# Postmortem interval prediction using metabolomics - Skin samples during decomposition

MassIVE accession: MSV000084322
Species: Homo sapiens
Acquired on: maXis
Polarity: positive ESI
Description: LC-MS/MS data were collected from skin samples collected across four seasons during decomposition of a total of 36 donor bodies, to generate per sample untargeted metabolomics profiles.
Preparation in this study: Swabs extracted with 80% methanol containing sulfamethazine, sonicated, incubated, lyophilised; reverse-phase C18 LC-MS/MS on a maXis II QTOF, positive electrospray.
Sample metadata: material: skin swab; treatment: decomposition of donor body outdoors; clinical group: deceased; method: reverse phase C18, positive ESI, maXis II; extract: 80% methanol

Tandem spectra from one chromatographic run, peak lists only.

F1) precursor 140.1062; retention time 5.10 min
{80.0537, 109}
{85.0687, 163}
{91.0501, 114}
{93.0746, 61}
{95.0843, 265}
{97.0657, 114}
{98.0543, 117}
{111.0819, 69}
{122.1049, 58}
{140.1088, 999}

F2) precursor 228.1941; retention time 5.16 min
{85.0708, 158}
{97.0286, 132}
{97.0528, 149}
{99.0339, 144}
{107.0891, 123}
{112.0858, 182}
{113.0205, 278}
{119.0780, 299}
{121.0950, 220}
{124.0877, 147}
{131.9822, 158}
{134.1231, 202}
{138.1078, 182}
{139.1097, 182}
{143.0557, 176}
{155.1049, 176}
{157.0837, 170}
{161.0806, 161}
{164.0680, 138}
{165.0721, 187}
{165.0909, 132}
{169.1248, 161}
{175.0550, 126}
{175.0910, 176}
{182.1855, 185}
{183.0928, 305}
{191.0920, 170}
{191.1746, 167}
{200.1945, 999}
{201.1216, 187}
{201.2047, 302}
{209.0802, 147}
{209.1152, 451}
{209.1541, 305}
{209.1929, 155}
{211.1284, 205}

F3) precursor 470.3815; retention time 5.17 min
{99.0782, 15}
{101.0597, 12}
{109.1014, 14}
{139.1152, 14}
{152.1049, 30}
{157.0871, 11}
{170.1163, 185}
{171.1220, 24}
{184.0736, 27}
{186.1490, 18}
{188.1270, 210}
{189.1326, 29}
{190.1306, 12}
{209.1001, 14}
{229.1415, 36}
{233.0634, 12}
{233.0836, 17}
{261.1040, 17}
{265.1347, 14}
{277.2154, 21}
{278.2233, 11}
{283.1560, 20}
{291.2041, 12}
{293.1658, 17}
{293.2175, 15}
{295.2250, 17}
{296.2203, 15}
{297.1673, 21}
{335.1911, 14}
{450.3044, 13}
{450.3362, 11}
{453.2049, 12}
{453.3149, 14}
{467.2687, 12}
{468.3319, 56}
{470.3815, 999}

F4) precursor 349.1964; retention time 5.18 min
{100.1161, 47}
{121.0988, 47}
{157.0990, 53}
{165.1078, 55}
{172.1063, 51}
{177.1324, 68}
{185.1358, 50}
{189.0828, 78}
{203.1096, 77}
{207.0404, 57}
{209.1157, 48}
{225.0987, 51}
{225.1523, 48}
{229.1556, 51}
{233.1041, 55}
{235.1319, 58}
{237.1184, 58}
{250.1111, 49}
{261.0290, 54}
{261.0618, 52}
{261.1054, 511}
{263.1125, 54}
{263.1320, 49}
{274.1773, 62}
{275.1880, 74}
{277.1365, 101}
{277.2154, 114}
{289.1786, 50}
{305.1752, 141}
{315.2055, 65}
{331.1484, 76}
{333.2169, 126}
{342.7399, 48}
{347.1774, 70}
{347.2420, 54}
{349.1955, 999}

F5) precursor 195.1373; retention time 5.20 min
{81.0703, 328}
{93.0508, 352}
{107.0859, 615}
{112.0879, 480}
{121.0963, 544}
{122.1126, 352}
{133.0977, 424}
{135.1102, 432}
{149.1376, 639}
{159.1173, 544}
{167.0670, 999}
{177.1204, 480}
{179.0983, 360}
{179.1447, 400}
{183.0820, 584}

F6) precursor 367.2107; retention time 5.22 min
{92.0600, 65}
{107.0418, 59}
{108.0493, 53}
{127.1141, 51}
{128.0565, 49}
{137.0922, 49}
{149.0558, 57}
{151.0734, 63}
{161.0892, 57}
{163.1058, 52}
{165.0607, 51}
{167.1064, 105}
{177.0792, 77}
{193.1130, 52}
{194.1132, 50}
{195.0963, 298}
{211.0903, 186}
{211.1119, 69}
{212.1001, 48}
{240.2020, 61}
{247.1854, 49}
{254.1496, 58}
{275.1956, 133}
{277.2213, 48}
{287.1613, 61}
{287.2181, 57}
{295.1562, 54}
{304.1915, 86}
{333.2152, 49}
{347.2048, 89}
{350.2345, 61}
{365.0542, 51}
{365.1360, 999}
{365.1912, 482}
{365.2440, 126}
{367.2072, 543}

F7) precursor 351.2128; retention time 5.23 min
{96.0431, 67}
{109.1026, 159}
{123.0873, 83}
{124.1119, 68}
{127.0764, 68}
{137.0900, 84}
{161.0951, 98}
{165.1310, 174}
{177.1291, 122}
{189.0808, 110}
{195.1005, 86}
{207.1091, 76}
{207.1409, 91}
{210.0988, 74}
{221.1227, 72}
{221.1362, 71}
{223.1355, 67}
{235.0948, 90}
{235.1271, 173}
{242.1982, 91}
{248.1333, 106}
{263.1140, 127}
{265.1480, 68}
{273.1863, 76}
{291.1972, 103}
{299.1595, 78}
{308.1455, 65}
{318.1974, 66}
{332.2408, 114}
{333.1594, 70}
{333.1999, 212}
{335.2104, 138}
{335.2496, 81}
{335.2713, 81}
{349.1916, 540}
{351.2101, 999}

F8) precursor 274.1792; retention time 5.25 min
{93.0693, 427}
{95.0889, 637}
{102.0946, 369}
{105.0594, 94}
{107.0888, 304}
{131.0909, 398}
{143.1052, 311}
{147.0297, 87}
{147.0513, 441}
{148.0636, 362}
{153.0956, 478}
{174.1023, 304}
{177.1304, 405}
{183.1231, 297}
{187.1174, 275}
{189.1136, 246}
{195.1355, 275}
{199.0989, 282}
{200.1066, 253}
{213.0256, 268}
{215.0404, 500}
{215.1365, 384}
{228.0744, 268}
{228.1657, 572}
{229.0524, 333}
{240.1976, 246}
{245.1870, 999}
{254.2452, 514}
{255.1738, 347}
{255.2709, 253}
{257.2359, 384}
{266.2113, 398}
{272.2028, 500}

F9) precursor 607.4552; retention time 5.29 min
{173.1160, 222}
{177.1335, 123}
{189.1082, 128}
{195.1115, 83}
{195.1349, 285}
{209.1211, 67}
{213.1461, 301}
{259.2063, 65}
{261.1043, 85}
{277.2154, 646}
{278.2186, 144}
{279.2304, 700}
{280.2365, 95}
{291.1952, 183}
{293.1609, 106}
{293.2095, 134}
{294.2075, 84}
{295.1607, 75}
{295.2268, 999}
{296.2289, 173}
{297.2384, 469}
{298.2517, 90}
{309.2034, 91}
{321.1829, 73}
{335.2171, 271}
{336.2203, 73}
{337.0988, 88}
{337.2408, 70}
{351.2089, 75}
{357.2861, 99}
{363.2193, 75}
{366.1375, 84}
{605.3001, 79}
{605.3848, 90}
{605.4199, 88}
{605.4713, 83}

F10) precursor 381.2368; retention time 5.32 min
{91.0552, 126}
{98.9849, 879}
{105.0702, 110}
{114.0385, 86}
{135.0966, 102}
{137.0967, 147}
{141.0799, 117}
{141.1266, 157}
{153.0982, 97}
{157.1267, 114}
{168.1107, 121}
{177.1376, 113}
{179.1699, 89}
{181.1633, 97}
{183.0997, 100}
{188.0257, 96}
{192.1327, 220}
{210.0915, 99}
{210.1520, 162}
{211.1316, 138}
{222.0994, 87}
{223.1386, 104}
{225.0766, 107}
{237.1468, 140}
{265.2495, 999}
{266.2477, 159}
{282.2070, 117}
{283.1570, 90}
{298.9699, 95}
{310.2313, 96}
{362.2509, 87}
{363.2136, 172}
{363.2554, 110}
{364.2484, 159}
{379.2001, 213}
{379.2363, 322}

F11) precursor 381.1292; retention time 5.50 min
{125.0359, 32}
{148.0647, 81}
{149.1305, 55}
{159.1229, 51}
{165.1154, 37}
{193.0299, 32}
{193.1229, 46}
{205.1203, 31}
{209.0594, 38}
{221.1140, 52}
{235.1340, 34}
{238.1892, 34}
{240.2215, 32}
{241.1397, 32}
{250.1436, 35}
{252.1169, 30}
{253.1040, 50}
{259.2071, 34}
{264.1512, 32}
{264.2309, 36}
{265.1793, 34}
{282.1863, 41}
{303.2042, 40}
{323.2689, 41}
{335.1706, 41}
{337.3015, 31}
{346.2709, 50}
{362.2666, 31}
{363.2101, 46}
{364.2910, 38}
{365.2674, 30}
{371.2055, 32}
{379.2047, 113}
{379.2435, 178}
{379.3307, 34}
{381.1259, 999}

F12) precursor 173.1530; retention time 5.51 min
{103.0765, 147}
{117.0786, 53}
{173.1509, 999}

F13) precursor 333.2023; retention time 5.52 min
{95.0857, 9}
{105.0319, 30}
{106.0331, 12}
{107.0939, 7}
{131.0909, 12}
{136.1342, 10}
{147.1220, 9}
{149.0138, 10}
{149.0593, 363}
{150.0607, 41}
{159.1282, 8}
{199.1379, 9}
{205.0475, 8}
{215.0259, 8}
{218.0962, 8}
{235.1216, 16}
{244.1623, 8}
{267.0540, 9}
{269.0850, 8}
{271.1641, 7}
{279.2294, 33}
{280.2335, 12}
{285.0858, 9}
{296.2040, 8}
{297.1993, 15}
{297.2399, 12}
{315.1188, 11}
{315.1855, 27}
{317.1792, 10}
{331.1883, 30}
{333.2021, 999}

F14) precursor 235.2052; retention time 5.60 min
{95.0816, 151}
{107.0870, 68}
{113.0911, 63}
{121.1082, 94}
{123.0484, 107}
{133.0997, 109}
{147.1203, 80}
{149.0829, 115}
{151.1516, 52}
{177.1587, 84}
{191.1676, 84}
{217.1311, 60}
{217.1821, 565}
{218.1953, 97}
{235.2013, 999}

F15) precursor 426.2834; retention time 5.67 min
{84.0477, 149}
{102.0391, 70}
{102.0550, 111}
{109.1015, 132}
{125.0957, 90}
{130.0513, 160}
{136.0858, 75}
{138.0408, 68}
{146.1215, 72}
{148.0642, 223}
{169.1209, 83}
{183.1446, 117}
{200.1428, 69}
{203.1825, 70}
{213.1467, 145}
{233.2256, 139}
{235.1690, 141}
{238.1485, 97}
{245.0555, 68}
{276.1763, 71}
{277.2095, 78}
{279.1970, 72}
{279.2319, 207}
{291.1851, 77}
{295.2214, 68}
{298.2392, 68}
{380.2626, 102}
{381.2870, 74}
{389.2613, 86}
{406.2401, 68}
{408.2715, 225}
{409.2775, 129}
{410.2971, 169}
{411.3752, 79}
{424.2848, 213}
{426.2785, 999}

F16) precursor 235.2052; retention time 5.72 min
{79.0490, 29}
{91.0518, 99}
{93.0719, 90}
{95.0876, 44}
{99.0801, 77}
{111.1092, 87}
{113.0981, 136}
{123.1173, 66}
{133.0983, 90}
{135.1083, 70}
{137.1249, 80}
{147.1109, 87}
{151.1405, 70}
{152.0726, 77}
{161.1286, 123}
{162.1465, 102}
{173.0442, 84}
{181.1378, 138}
{191.1740, 89}
{217.0755, 84}
{217.1905, 317}
{217.2731, 32}
{218.1966, 107}
{235.2019, 999}

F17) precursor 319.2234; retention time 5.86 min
{93.0609, 11}
{99.0811, 17}
{111.0762, 21}
{118.0433, 19}
{127.0438, 10}
{127.1375, 11}
{131.0841, 10}
{138.1373, 11}
{145.1067, 10}
{149.0510, 10}
{150.0572, 14}
{151.1547, 9}
{161.1431, 14}
{177.1602, 19}
{185.1151, 10}
{193.1066, 13}
{200.1584, 10}
{205.1217, 10}
{217.1999, 14}
{221.1425, 19}
{243.0606, 10}
{255.2473, 11}
{273.2262, 11}
{274.2161, 11}
{275.2434, 9}
{277.1808, 9}
{279.2256, 45}
{280.2118, 10}
{280.2420, 14}
{299.1874, 15}
{299.2730, 10}
{301.2141, 27}
{303.1480, 11}
{317.1389, 23}
{317.2025, 121}
{319.2220, 999}

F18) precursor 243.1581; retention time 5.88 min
{95.0774, 29}
{109.0983, 32}
{123.1070, 46}
{131.0789, 28}
{133.0884, 25}
{151.1125, 30}
{152.1175, 39}
{166.9339, 30}
{169.1238, 54}
{178.1603, 29}
{184.1750, 24}
{187.1380, 110}
{189.1316, 26}
{198.1974, 15}
{200.1890, 36}
{207.0946, 18}
{209.1157, 42}
{214.2130, 36}
{225.0854, 28}
{225.1545, 17}
{227.1901, 23}
{243.1570, 999}

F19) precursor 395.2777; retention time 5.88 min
{95.0856, 71}
{100.0767, 100}
{107.0877, 41}
{111.0711, 50}
{159.1140, 43}
{163.1175, 43}
{165.0905, 48}
{166.0998, 49}
{181.7766, 48}
{190.0880, 41}
{193.1614, 44}
{196.1424, 59}
{205.1010, 42}
{207.2041, 69}
{224.1976, 127}
{225.1492, 46}
{245.0629, 43}
{251.1983, 57}
{261.2343, 59}
{278.2093, 63}
{279.2296, 155}
{291.2051, 47}
{293.2175, 101}
{294.2054, 52}
{295.2637, 44}
{303.2265, 66}
{319.2070, 42}
{329.1378, 47}
{362.2961, 51}
{375.1956, 50}
{375.2607, 47}
{375.3374, 46}
{376.2625, 50}
{377.2779, 42}
{393.2588, 677}
{395.2752, 999}

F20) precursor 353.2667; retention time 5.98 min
{83.0464, 28}
{95.0847, 44}
{97.1043, 29}
{98.1014, 28}
{113.0966, 36}
{121.1038, 29}
{135.1047, 31}
{141.1243, 45}
{153.1272, 65}
{163.1445, 47}
{165.1297, 42}
{169.1425, 30}
{175.1379, 63}
{183.1317, 102}
{195.1363, 33}
{211.1349, 47}
{222.1219, 29}
{233.2063, 31}
{233.2224, 31}
{251.2360, 106}
{261.2197, 100}
{263.2321, 75}
{265.2440, 29}
{276.2067, 31}
{277.2031, 46}
{279.1962, 35}
{279.2316, 203}
{295.2214, 51}
{333.1994, 37}
{333.2804, 31}
{334.1972, 46}
{335.1772, 31}
{336.3227, 60}
{351.2473, 148}
{351.2866, 77}
{353.2659, 999}

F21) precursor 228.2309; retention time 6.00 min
{91.0549, 24}
{109.0935, 22}
{110.1027, 20}
{130.1158, 31}
{144.1207, 17}
{146.1071, 20}
{149.0685, 18}
{155.1145, 33}
{158.1403, 31}
{158.1672, 25}
{159.1116, 26}
{167.1159, 20}
{167.1443, 30}
{172.1566, 17}
{173.0558, 20}
{173.1164, 44}
{173.8877, 7}
{174.0992, 21}
{175.1504, 42}
{178.1073, 8}
{189.1036, 33}
{191.1368, 15}
{193.1227, 22}
{200.1982, 59}
{209.0948, 24}
{209.1552, 29}
{211.1391, 36}
{212.1402, 35}
{213.1353, 30}
{228.2319, 999}

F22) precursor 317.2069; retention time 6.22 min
{83.0688, 11}
{91.0525, 14}
{95.0893, 19}
{105.0712, 16}
{107.0396, 8}
{109.1054, 24}
{111.1213, 17}
{127.1131, 10}
{135.1163, 9}
{139.1142, 9}
{149.0615, 204}
{150.0622, 61}
{150.0881, 8}
{165.1187, 11}
{165.1512, 10}
{169.0568, 10}
{181.1540, 16}
{182.1511, 8}
{183.1203, 9}
{187.1170, 26}
{196.1396, 11}
{201.1535, 10}
{215.1200, 10}
{217.1921, 8}
{221.2327, 10}
{222.2278, 9}
{225.1844, 14}
{243.0756, 8}
{245.2272, 13}
{251.1702, 10}
{263.2360, 18}
{264.2406, 19}
{279.2287, 22}
{296.2290, 9}
{298.2519, 8}
{317.2060, 999}

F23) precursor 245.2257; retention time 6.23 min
{77.0615, 57}
{107.0878, 57}
{109.1051, 65}
{121.0967, 90}
{131.0564, 37}
{131.0829, 49}
{133.1051, 34}
{147.1150, 112}
{153.1207, 32}
{161.1313, 31}
{163.1472, 166}
{175.1240, 22}
{175.1439, 58}
{189.1402, 33}
{203.1868, 40}
{209.1073, 45}
{217.1878, 48}
{227.2201, 27}
{229.1801, 25}
{245.2234, 999}

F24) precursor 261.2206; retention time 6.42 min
{93.0590, 24}
{94.0705, 23}
{109.1084, 41}
{119.0905, 22}
{120.0803, 39}
{122.1083, 30}
{131.0693, 26}
{132.0915, 24}
{135.1206, 49}
{141.1228, 26}
{147.1192, 24}
{149.1289, 36}
{153.1077, 30}
{159.1096, 32}
{159.1275, 27}
{160.1300, 23}
{161.1255, 24}
{163.1116, 26}
{163.1456, 47}
{173.1418, 34}
{175.1360, 27}
{177.1574, 41}
{187.1334, 22}
{191.1759, 22}
{204.1213, 24}
{204.1455, 32}
{215.1165, 44}
{217.1977, 34}
{233.2099, 36}
{242.2119, 33}
{243.0556, 27}
{243.2085, 166}
{244.2141, 50}
{245.2111, 61}
{245.2313, 51}
{261.2187, 999}

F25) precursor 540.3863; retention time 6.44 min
{89.0552, 213}
{95.0821, 125}
{111.0822, 122}
{177.1116, 173}
{179.1472, 134}
{184.1364, 161}
{189.1107, 265}
{209.1130, 209}
{221.1086, 174}
{225.1092, 168}
{227.1279, 305}
{229.1322, 110}
{236.1279, 116}
{243.1152, 125}
{277.2105, 339}
{278.2217, 190}
{279.2328, 263}
{280.2671, 133}
{293.2101, 182}
{295.2181, 316}
{334.2681, 106}
{349.2383, 110}
{351.1861, 102}
{352.2814, 999}
{353.2153, 110}
{353.2878, 348}
{354.2697, 124}
{429.1609, 114}
{503.3499, 120}
{521.3250, 130}
{522.3727, 133}
{523.3988, 183}
{537.2945, 218}
{537.3406, 122}
{538.3429, 220}
{538.3945, 103}

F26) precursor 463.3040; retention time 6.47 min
{95.0885, 16}
{111.1198, 18}
{153.0954, 28}
{161.1374, 17}
{166.1221, 21}
{166.9496, 16}
{172.1358, 24}
{175.0969, 17}
{177.1233, 18}
{183.0611, 18}
{195.1378, 19}
{199.0881, 20}
{199.1144, 20}
{210.1738, 16}
{237.1090, 19}
{291.1932, 27}
{291.2863, 19}
{292.1939, 16}
{293.2120, 24}
{295.2223, 18}
{296.2301, 16}
{299.1884, 19}
{317.1468, 23}
{317.1935, 54}
{319.2152, 17}
{320.2322, 18}
{332.2251, 25}
{333.1985, 21}
{377.2720, 19}
{427.3294, 33}
{445.3330, 24}
{448.3395, 16}
{461.2790, 39}
{461.3210, 41}
{461.3947, 21}
{463.2996, 999}

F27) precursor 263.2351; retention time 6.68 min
{91.0354, 14}
{91.9792, 41}
{107.0915, 54}
{115.0406, 62}
{123.1171, 59}
{135.1203, 83}
{141.1297, 96}
{150.1296, 45}
{159.1050, 61}
{159.1250, 83}
{161.1298, 65}
{163.0959, 61}
{173.1061, 53}
{179.1872, 73}
{189.1534, 74}
{191.1503, 59}
{219.2048, 39}
{245.1883, 148}
{245.2285, 428}
{246.1812, 50}
{246.2339, 148}
{261.1008, 38}
{263.2318, 999}

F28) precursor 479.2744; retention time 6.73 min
{101.0208, 107}
{133.0954, 108}
{137.0831, 115}
{172.9986, 116}
{177.1105, 217}
{189.1078, 115}
{194.0932, 102}
{200.9957, 152}
{219.0033, 725}
{225.1334, 105}
{229.1442, 463}
{275.0615, 173}
{277.2317, 133}
{283.1834, 143}
{293.0740, 138}
{293.2046, 362}
{293.2352, 160}
{315.2900, 115}
{348.2141, 111}
{349.1244, 289}
{349.1502, 175}
{359.1814, 161}
{405.1647, 105}
{405.2063, 212}
{423.2127, 154}
{443.2725, 128}
{459.3100, 116}
{461.3748, 107}
{464.3628, 105}
{465.3442, 220}
{465.3746, 532}
{476.3670, 111}
{477.2366, 181}
{477.2820, 282}
{477.3172, 689}
{479.2739, 999}

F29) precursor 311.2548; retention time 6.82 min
{93.0723, 50}
{95.0737, 30}
{95.0858, 37}
{96.0718, 23}
{97.1050, 43}
{105.0741, 27}
{123.1195, 40}
{125.0985, 34}
{139.1098, 23}
{165.0838, 27}
{168.1264, 26}
{177.1275, 42}
{186.1526, 22}
{187.1066, 24}
{192.1520, 27}
{193.1255, 28}
{193.1608, 25}
{195.1427, 51}
{201.1244, 24}
{209.1273, 25}
{215.1458, 23}
{223.1030, 22}
{225.1796, 24}
{229.0500, 26}
{229.1902, 27}
{255.2044, 23}
{265.0428, 22}
{265.1843, 22}
{273.2622, 23}
{291.1987, 30}
{291.2771, 39}
{293.2235, 95}
{294.2122, 46}
{295.2135, 26}
{309.1751, 49}
{311.2527, 999}

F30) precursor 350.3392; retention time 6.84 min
{88.1141, 45}
{107.0582, 32}
{113.1377, 33}
{125.0899, 56}
{127.1317, 30}
{141.0952, 38}
{151.0980, 120}
{157.1255, 34}
{170.1570, 31}
{179.1763, 29}
{184.1725, 60}
{189.1315, 29}
{196.1700, 52}
{210.2165, 30}
{212.1925, 34}
{239.1433, 29}
{249.1754, 30}
{251.2057, 29}
{251.2366, 42}
{259.1967, 72}
{261.1413, 36}
{264.2655, 42}
{268.2367, 30}
{277.1499, 31}
{288.0820, 35}
{302.1835, 35}
{303.2360, 119}
{304.2119, 46}
{331.7192, 30}
{333.2089, 30}
{333.2428, 45}
{333.2950, 191}
{334.2331, 39}
{334.2981, 80}
{348.2966, 49}
{350.3349, 999}

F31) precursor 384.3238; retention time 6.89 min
{93.0733, 38}
{102.0481, 43}
{102.0606, 68}
{105.0675, 153}
{106.0738, 60}
{107.0898, 55}
{111.1162, 40}
{120.0705, 42}
{122.0935, 171}
{123.1009, 57}
{123.1144, 44}
{126.1413, 46}
{130.0479, 191}
{143.0801, 55}
{148.0626, 318}
{151.1536, 45}
{158.0726, 40}
{173.1343, 55}
{183.1294, 64}
{204.1353, 53}
{211.1310, 64}
{222.1743, 42}
{244.1772, 42}
{248.2493, 39}
{259.1859, 43}
{263.2204, 49}
{265.2516, 62}
{292.2594, 42}
{293.2044, 43}
{308.2932, 46}
{349.2776, 49}
{366.2443, 58}
{366.2957, 49}
{382.2688, 79}
{382.3037, 77}
{384.3204, 999}

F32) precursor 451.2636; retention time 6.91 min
{131.0925, 32}
{135.1165, 44}
{140.1024, 33}
{141.0881, 29}
{151.1255, 29}
{155.1142, 40}
{157.1270, 36}
{161.0945, 37}
{173.1153, 26}
{179.1236, 41}
{183.0919, 35}
{189.1046, 38}
{195.0600, 26}
{226.0914, 26}
{250.2074, 28}
{261.2005, 30}
{261.2232, 127}
{263.2397, 48}
{277.2093, 73}
{279.2251, 71}
{280.2488, 25}
{288.2440, 28}
{293.2102, 64}
{295.2275, 33}
{332.2087, 30}
{357.2484, 28}
{385.2713, 29}
{396.2104, 49}
{413.3071, 52}
{431.2521, 39}
{431.2842, 29}
{431.3187, 76}
{433.3255, 41}
{435.3662, 57}
{449.2935, 129}
{451.2641, 999}

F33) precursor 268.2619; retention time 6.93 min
{85.0963, 44}
{86.0751, 49}
{93.0641, 42}
{98.0715, 37}
{100.1047, 41}
{111.1069, 38}
{113.0987, 50}
{114.0749, 37}
{114.0887, 107}
{115.0892, 46}
{125.0969, 107}
{128.1100, 35}
{135.1171, 45}
{141.0968, 46}
{161.0482, 36}
{165.1105, 30}
{166.1648, 35}
{171.1933, 41}
{183.1155, 41}
{183.7866, 35}
{184.1660, 31}
{195.2104, 37}
{205.1921, 41}
{213.1749, 36}
{215.1783, 29}
{223.2027, 33}
{227.0321, 48}
{229.2120, 56}
{231.2053, 36}
{233.2419, 29}
{249.1693, 40}
{251.1981, 116}
{251.2328, 129}
{252.1536, 29}
{252.2010, 40}
{268.2602, 999}

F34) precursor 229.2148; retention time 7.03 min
{85.0715, 86}
{103.0447, 58}
{103.0794, 75}
{109.1052, 75}
{155.1042, 165}
{156.1108, 64}
{157.1038, 71}
{158.1584, 75}
{165.0841, 50}
{173.1171, 246}
{175.1043, 60}
{188.1301, 31}
{193.1164, 23}
{193.1811, 44}
{211.0966, 60}
{211.1226, 114}
{211.1467, 88}
{213.2152, 98}
{229.2134, 999}

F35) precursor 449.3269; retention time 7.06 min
{97.1037, 345}
{99.0819, 280}
{140.1023, 280}
{155.0865, 300}
{161.1361, 315}
{163.1026, 365}
{168.0986, 285}
{177.1667, 315}
{193.1275, 285}
{194.1286, 280}
{199.1293, 370}
{201.0582, 285}
{201.1654, 395}
{203.1438, 290}
{243.2086, 365}
{244.1592, 335}
{245.2108, 495}
{259.2135, 300}
{261.2250, 420}
{271.2556, 315}
{277.2095, 325}
{287.2015, 445}
{287.2393, 290}
{290.1897, 370}
{316.2281, 365}
{385.2999, 490}
{395.2907, 300}
{413.2762, 684}
{414.3217, 440}
{428.3864, 285}
{431.3166, 599}
{432.3198, 639}
{433.3223, 400}
{447.2761, 809}
{447.3090, 999}
{447.4092, 335}

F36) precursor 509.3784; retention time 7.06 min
{97.0653, 144}
{109.0990, 206}
{131.0960, 86}
{133.0965, 163}
{151.1483, 126}
{155.0925, 94}
{173.1175, 121}
{197.1141, 98}
{199.1317, 138}
{211.0961, 169}
{227.1180, 126}
{229.1441, 999}
{230.1491, 122}
{243.1652, 96}
{243.2094, 111}
{245.2269, 128}
{256.2629, 159}
{263.2078, 97}
{263.2404, 155}
{277.2200, 204}
{295.2274, 233}
{303.2238, 128}
{313.2570, 99}
{337.2479, 329}
{337.2759, 456}
{338.2756, 130}
{353.2743, 202}
{476.3446, 128}
{489.3553, 100}
{491.3701, 633}
{492.3743, 309}
{494.4090, 108}
{506.3322, 85}
{507.2240, 90}
{507.3265, 403}
{507.3651, 429}

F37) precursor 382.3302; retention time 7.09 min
{99.9624, 20}
{100.0762, 999}
{101.0768, 86}
{109.1028, 36}
{113.0815, 26}
{118.0845, 113}
{137.1174, 30}
{138.1137, 31}
{141.0934, 28}
{143.0728, 26}
{155.1091, 23}
{157.1091, 27}
{167.1029, 22}
{171.1114, 25}
{175.1162, 24}
{177.1660, 37}
{205.1954, 22}
{214.1558, 21}
{222.1512, 27}
{245.2208, 22}
{249.1635, 28}
{263.2177, 40}
{265.2644, 21}
{272.0832, 23}
{277.2196, 39}
{282.2797, 22}
{291.1768, 45}
{291.2014, 21}
{293.2546, 23}
{364.3090, 25}
{365.2095, 31}
{365.2625, 43}
{365.3009, 47}
{365.3389, 23}
{380.3065, 162}
{382.3264, 676}

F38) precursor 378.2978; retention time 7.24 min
{111.0810, 304}
{112.0865, 247}
{125.0936, 419}
{141.1210, 276}
{162.0812, 224}
{164.1097, 551}
{171.1012, 212}
{195.1207, 850}
{203.1949, 276}
{208.2067, 999}
{209.1996, 442}
{227.1826, 425}
{232.1397, 379}
{235.0727, 293}
{238.1797, 247}
{247.1544, 327}
{262.1848, 258}
{262.2068, 293}
{268.0513, 201}
{273.2143, 282}
{275.1387, 230}
{276.1882, 293}
{293.2088, 287}
{296.2076, 282}
{298.7472, 224}
{300.2857, 362}
{301.1127, 184}
{354.1882, 488}
{357.1848, 207}
{358.1633, 184}
{360.2546, 190}
{360.2900, 821}
{361.2924, 195}
{362.2019, 276}
{363.2519, 218}
{363.2957, 276}

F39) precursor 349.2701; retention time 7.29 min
{110.1045, 56}
{151.1116, 96}
{164.1067, 62}
{177.1264, 55}
{179.1520, 52}
{182.8485, 35}
{195.1349, 31}
{197.0887, 73}
{198.1843, 67}
{221.1112, 58}
{229.1840, 52}
{235.1389, 58}
{236.1550, 30}
{239.0407, 78}
{252.1944, 42}
{259.2091, 41}
{263.2775, 97}
{275.1877, 47}
{277.2543, 63}
{294.1871, 71}
{295.2356, 63}
{303.2389, 42}
{305.2041, 68}
{313.1506, 62}
{332.2997, 26}
{335.7387, 21}
{347.1892, 27}
{347.2460, 56}
{347.3373, 45}
{349.2694, 999}

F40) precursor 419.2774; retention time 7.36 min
{95.0870, 21}
{139.1131, 45}
{166.0601, 23}
{167.0690, 153}
{235.0757, 23}
{247.1614, 35}
{275.0637, 26}
{275.1088, 44}
{275.1982, 999}
{276.2021, 246}
{279.2340, 24}
{303.2226, 25}
{303.2451, 29}
{304.2375, 36}
{331.2585, 34}
{354.2458, 20}
{359.3129, 21}
{378.3039, 20}
{417.2759, 24}
{417.3057, 36}
{419.2794, 77}
